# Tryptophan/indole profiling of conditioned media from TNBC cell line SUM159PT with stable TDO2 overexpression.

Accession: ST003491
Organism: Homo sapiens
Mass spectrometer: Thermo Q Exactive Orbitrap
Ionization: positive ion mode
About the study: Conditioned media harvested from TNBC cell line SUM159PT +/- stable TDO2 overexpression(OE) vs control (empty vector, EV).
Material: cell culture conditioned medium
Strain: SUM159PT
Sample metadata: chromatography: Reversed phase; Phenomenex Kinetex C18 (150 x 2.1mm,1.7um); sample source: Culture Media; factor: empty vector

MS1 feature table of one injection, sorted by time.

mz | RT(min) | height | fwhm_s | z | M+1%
201.008 | 4.75 | 1.6e4 | 3 | - | -
303.883 | 4.75 | 1.6e4 | 7 | - | -
143.034 | 4.75 | 1.5e4 | 2 | - | -
159.101 | 4.75 | 1.5e4 | 11 | - | -
139.039 | 4.75 | 1.5e4 | 4 | - | -
101.011 | 4.75 | 1.4e4 | 4 | - | -
164.948 | 4.75 | 1.7e4 | 5 | - | -
117.966 | 4.76 | 1.6e4 | 4 | - | -
113.034 | 4.76 | 1.2e4 | 4 | - | -
113.960 | 4.77 | 3.8e4 | 4 | - | -
182.993 | 4.77 | 2.0e4 | 6 | - | -
134.987 | 4.77 | 1.9e4 | 10 | - | -
126.990 | 4.77 | 1.8e4 | 4 | - | -
107.085 | 4.77 | 1.6e4 | 4 | - | -
118.035 | 4.77 | 1.3e4 | 3 | - | -
154.997 | 4.77 | 2.0e4 | 3 | - | -
208.943 | 4.77 | 1.3e4 | 3 | - | -
193.122 | 4.78 | 1.8e4 | 12 | - | -
116.082 | 4.78 | 1.5e4 | 6 | - | -
107.517 | 4.78 | 1.5e4 | 3 | - | -
110.060 | 4.78 | 1.4e4 | 2 | - | -
227.164 | 4.78 | 1.3e4 | 2 | - | -
122.071 | 4.78 | 1.3e4 | 2 | - | -
167.143 | 4.78 | 1.3e4 | 3 | - | -
130.533 | 4.82 | 2.6e4 | 10 | - | -
163.965 | 4.82 | 2.2e4 | 24 | - | -
97.534 | 4.82 | 2.0e4 | 11 | - | -
132.531 | 4.82 | 1.9e4 | 4 | - | -
197.000 | 4.82 | 1.7e4 | 9 | - | -
205.086 | 4.82 | 1.7e4 | 3 | - | -
107.085 | 4.82 | 1.5e4 | 11 | - | -
163.075 | 4.82 | 1.4e4 | 2 | - | -
155.987 | 4.82 | 1.3e4 | 4 | - | -
163.115 | 4.82 | 1.3e4 | 3 | - | -
154.996 | 4.83 | 1.8e4 | 6 | - | -
141.964 | 4.83 | 1.7e4 | 11 | - | -
93.070 | 4.83 | 1.6e4 | 8 | - | -
288.948 | 4.83 | 1.4e4 | 5 | - | -
101.034 | 4.83 | 1.3e4 | 5 | - | -
147.113 | 4.83 | 1.9e4 | 9 | - | -
269.210 | 4.83 | 1.7e4 | 7 | - | -
138.066 | 4.83 | 1.5e4 | 10 | - | -
122.547 | 4.84 | 2.9e5 | 3 | - | -
110.522 | 4.84 | 2.4e5 | 4 | - | -
118.035 | 4.84 | 1.4e4 | 2 | - | -
111.541 | 4.85 | 1.8e4 | 8 | - | -
101.096 | 4.85 | 1.5e4 | 6 | - | -
139.050 | 4.87 | 1.2e5 | 4 | - | -
183.985 | 4.87 | 2.9e4 | 2 | - | -
109.524 | 4.87 | 2.1e4 | 4 | - | -
96.044 | 4.87 | 1.8e4 | 14 | - | -
199.996 | 4.87 | 1.6e4 | 4 | - | -
135.970 | 4.87 | 1.5e4 | 11 | - | -
126.990 | 4.87 | 1.3e4 | 2 | - | -
91.524 | 4.87 | 1.6e4 | 5 | - | -
205.086 | 4.87 | 1.6e4 | 3 | - | -
202.029 | 4.87 | 1.6e4 | 5 | - | -
137.060 | 4.87 | 1.5e4 | 15 | - | -
107.517 | 4.88 | 1.4e4 | 5 | - | -
215.980 | 4.89 | 1.9e4 | 3 | - | -
154.984 | 4.89 | 1.7e4 | 4 | - | -
78.999 | 4.89 | 1.6e4 | 5 | - | -
139.050 | 4.90 | 1.4e5 | 3 | - | -
163.075 | 4.90 | 1.5e4 | 4 | - | -
113.960 | 4.90 | 3.3e4 | 8 | - | -
181.993 | 4.90 | 1.7e4 | 6 | - | -
155.987 | 4.90 | 1.7e4 | 2 | - | -
288.948 | 4.90 | 1.3e4 | 3 | - | -
110.522 | 4.91 | 2.3e5 | 6 | - | -
277.965 | 4.91 | 1.6e4 | 8 | - | -
118.963 | 4.91 | 1.5e4 | 16 | - | -
143.034 | 4.92 | 1.6e4 | 9 | - | -
252.174 | 4.92 | 1.5e4 | 9 | - | -
118.035 | 4.92 | 1.5e4 | 5 | - | -
139.050 | 4.94 | 1.3e5 | 2 | - | -
124.041 | 4.95 | 1.9e4 | 9 | - | -
168.977 | 4.95 | 1.8e4 | 6 | - | -
170.977 | 4.95 | 1.7e4 | 4 | - | -
118.032 | 4.95 | 1.7e4 | 5 | - | -
75.063 | 4.95 | 1.4e4 | 2 | - | -
163.965 | 4.95 | 1.3e4 | 2 | - | -
166.990 | 4.96 | 1.4e4 | 6 | - | -
113.107 | 4.96 | 1.6e4 | 4 | - | -
110.522 | 4.97 | 2.7e5 | 2 | - | -
